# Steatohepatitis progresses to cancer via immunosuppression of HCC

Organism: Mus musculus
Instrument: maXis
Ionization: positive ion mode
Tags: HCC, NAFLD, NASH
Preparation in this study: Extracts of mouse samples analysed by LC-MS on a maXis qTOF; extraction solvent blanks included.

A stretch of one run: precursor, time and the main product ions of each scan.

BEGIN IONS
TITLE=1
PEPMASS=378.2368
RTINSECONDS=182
120.0807 100
213.1588 49
217.1334 43
219.1471 66
245.1308 54
247.1417 62
263.1357 71
279.1699 43
376.2215 100
378.2335 66
END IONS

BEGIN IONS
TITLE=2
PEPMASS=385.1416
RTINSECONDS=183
120.0824 5
124.0740 16
138.0918 4
162.0919 5
180.1010 100
181.1041 12
303.1653 70
304.1703 13
383.2083 4
END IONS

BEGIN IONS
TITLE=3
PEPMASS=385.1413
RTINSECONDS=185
116.0707 4
124.0743 6
180.1013 87
181.1036 8
303.1678 100
304.1708 20
END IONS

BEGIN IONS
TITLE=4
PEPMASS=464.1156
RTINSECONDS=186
180.1008 20
236.0578 31
254.0700 32
359.1251 61
360.1173 21
377.1096 27
377.1385 94
378.1460 22
441.0969 100
442.1032 31
END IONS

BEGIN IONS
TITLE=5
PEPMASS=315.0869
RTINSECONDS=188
198.1230 16
217.1203 9
233.1115 6
235.1302 9
249.1464 5
281.1114 6
299.1498 5
300.1955 100
313.1624 8
313.1964 5
END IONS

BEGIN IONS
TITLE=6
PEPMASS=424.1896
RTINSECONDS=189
124.0745 6
138.0894 9
167.0227 4
180.1003 76
181.1030 4
303.1690 100
304.1729 16
377.1377 7
422.1755 4
424.1907 6
END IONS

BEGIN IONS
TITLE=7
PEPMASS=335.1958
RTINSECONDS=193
123.0966 8
126.0199 8
233.0952 8
242.1329 9
297.1738 10
317.2065 14
318.1365 21
333.1626 11
333.2081 38
335.1934 100
END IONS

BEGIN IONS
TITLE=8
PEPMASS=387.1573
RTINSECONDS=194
180.1010 100
181.1037 11
303.1708 11
305.1841 38
306.1875 8
END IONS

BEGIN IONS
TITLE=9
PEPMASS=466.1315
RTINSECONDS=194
236.0585 9
254.0662 10
359.1214 8
361.1480 37
367.1826 20
377.1338 8
379.1522 49
380.1494 10
443.1170 55
464.2375 100
END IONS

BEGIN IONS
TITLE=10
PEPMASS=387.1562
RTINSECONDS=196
123.0829 4
180.1005 100
196.1297 4
273.1192 4
303.1638 10
305.1842 20
306.1857 4
END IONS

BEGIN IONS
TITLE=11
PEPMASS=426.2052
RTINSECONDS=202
95.0798 5
180.1000 100
181.1008 15
252.1911 6
297.1801 6
305.1849 38
306.1881 6
353.2442 11
423.7522 8
424.1834 8
END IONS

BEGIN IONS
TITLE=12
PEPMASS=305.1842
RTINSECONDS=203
95.0749 13
130.0661 19
138.0888 16
166.0823 42
180.1014 100
181.1063 20
205.0623 12
219.1369 12
232.1517 15
305.1808 68
END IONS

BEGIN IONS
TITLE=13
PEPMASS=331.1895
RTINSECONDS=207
131.0868 26
143.0882 31
159.1142 25
171.1163 25
236.1229 41
267.1776 44
284.1722 30
285.1760 35
313.1760 36
331.1906 100
END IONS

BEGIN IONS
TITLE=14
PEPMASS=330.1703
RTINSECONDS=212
145.0972 39
149.1312 35
161.1296 37
163.0723 41
181.1084 38
205.1595 69
236.1274 48
313.1742 47
315.2038 44
330.1692 100
END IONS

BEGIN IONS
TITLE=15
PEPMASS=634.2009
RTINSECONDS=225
500.2128 14
518.2189 10
520.2703 5
536.2330 100
537.2396 27
538.2278 9
554.2433 16
END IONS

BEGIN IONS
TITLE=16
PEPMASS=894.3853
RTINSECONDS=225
337.2478 23
462.2656 100
463.2674 28
464.2700 14
480.2755 37
481.2723 11
482.2780 10
498.2867 65
499.2834 25
516.3071 10
END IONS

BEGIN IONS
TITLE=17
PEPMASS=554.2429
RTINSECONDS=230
126.0216 14
462.2637 11
470.2556 14
480.2785 10
498.2884 8
518.2291 15
536.2303 16
537.2426 11
552.2023 10
554.2490 100
END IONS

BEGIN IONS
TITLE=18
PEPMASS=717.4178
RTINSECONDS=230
120.0818 28
186.1638 11
213.1572 57
229.1541 100
230.1544 12
360.2215 14
399.1380 11
489.2715 17
575.4379 11
717.4144 80
END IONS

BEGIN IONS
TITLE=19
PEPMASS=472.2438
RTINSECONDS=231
120.0811 11
138.0923 8
168.0686 6
180.1005 100
181.1057 12
229.1499 5
303.1711 26
347.1566 35
348.1621 8
472.2449 54
END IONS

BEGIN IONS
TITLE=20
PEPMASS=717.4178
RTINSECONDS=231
120.0837 26
171.1151 13
185.1636 38
229.1517 51
230.1543 14
277.1151 32
462.2628 22
489.2665 15
650.3739 13
717.4157 100
END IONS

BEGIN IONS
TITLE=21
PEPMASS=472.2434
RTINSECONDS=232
124.0763 8
168.0632 8
180.1009 100
181.1050 20
199.1788 7
303.1667 43
304.1674 8
347.1584 36
348.1570 6
472.2423 79
END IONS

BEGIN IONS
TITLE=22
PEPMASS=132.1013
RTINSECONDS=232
86.0981 100
132.1005 59
END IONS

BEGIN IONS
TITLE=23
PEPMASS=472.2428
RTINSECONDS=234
121.0865 5
124.0754 10
168.0616 9
180.1003 100
181.1063 6
303.1695 29
347.1567 42
348.1641 6
451.1606 6
472.2424 57
END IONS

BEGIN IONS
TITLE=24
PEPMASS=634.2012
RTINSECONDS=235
395.2474 4
484.2529 4
500.2112 14
518.2278 8
519.2286 4
536.2340 100
537.2352 16
538.2398 7
554.2434 15
END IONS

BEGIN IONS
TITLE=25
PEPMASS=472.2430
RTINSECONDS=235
168.0651 9
180.1009 100
181.1035 16
303.1682 25
347.1592 42
348.1585 4
472.2406 64
END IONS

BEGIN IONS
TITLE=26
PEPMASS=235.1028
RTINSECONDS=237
153.0570 16
157.1007 15
158.1052 16
163.0761 37
171.0714 26
172.0824 60
180.0821 48
181.0874 32
194.0778 100
211.1063 20
END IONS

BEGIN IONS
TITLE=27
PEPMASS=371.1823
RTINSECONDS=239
122.1084 9
185.1627 18
196.1473 8
230.1029 8
232.1330 9
309.1525 9
333.1756 10
334.2413 8
363.8584 8
371.1809 100
END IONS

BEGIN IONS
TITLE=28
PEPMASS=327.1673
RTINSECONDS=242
202.0848 16
243.1777 5
261.1526 6
269.1236 5
309.1679 6
310.1551 5
318.1302 6
325.1632 8
325.6587 5
327.1668 100
END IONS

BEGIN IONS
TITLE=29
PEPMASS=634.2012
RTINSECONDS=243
327.1666 85
328.1690 23
494.2054 5
518.2235 9
520.2789 6
536.2354 100
537.2354 23
542.2487 9
554.2432 14
618.2540 13
END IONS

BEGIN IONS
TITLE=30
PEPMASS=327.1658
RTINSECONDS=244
133.0303 12
135.1167 10
147.0665 14
154.1317 12
193.0994 9
202.0783 14
245.2198 9
308.1871 8
325.1945 10
327.1688 100
END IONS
